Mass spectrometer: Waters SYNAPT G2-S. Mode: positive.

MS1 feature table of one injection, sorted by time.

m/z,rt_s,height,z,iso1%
367.884,819,3.5e2,-,-
233.904,822,1.1e3,-,-
181.986,822,5.9e2,-,-
239.958,822,4.9e2,-,-
268.911,824,6.7e2,-,-
328.878,824,4.8e2,1,34
120.024,825,6.0e2,-,-
224.957,828,4.7e2,-,-
294.906,828,3.8e2,-,-
437.868,830,5.9e2,-,-
258.964,831,5.6e2,-,-
299.922,832,4.7e2,-,-
195.955,835,3.8e2,-,-
194.006,837,3.6e2,-,-
359.891,838,5.0e2,-,-
152.980,838,4.8e2,-,-
159.007,838,3.6e2,-,-
286.960,843,3.8e2,-,-
145.031,847,9.7e2,-,-
264.983,847,6.2e2,-,-
198.996,847,3.7e2,-,-
268.910,847,3.6e2,-,-
268.912,852,4.3e2,-,-
150.964,853,4.3e2,-,-
268.920,854,4.8e2,-,-
258.959,856,6.4e2,-,-
338.932,856,5.2e2,-,-
278.905,862,6.6e2,-,-
224.956,863,4.8e2,-,-
360.906,864,3.6e2,-,-
171.150,866,4.7e2,-,-
258.965,867,5.5e2,-,-
195.954,868,4.0e2,-,-
290.923,870,3.9e2,-,-
308.919,876,3.7e2,-,-
224.957,890,5.5e2,-,-
437.865,894,5.1e2,-,-
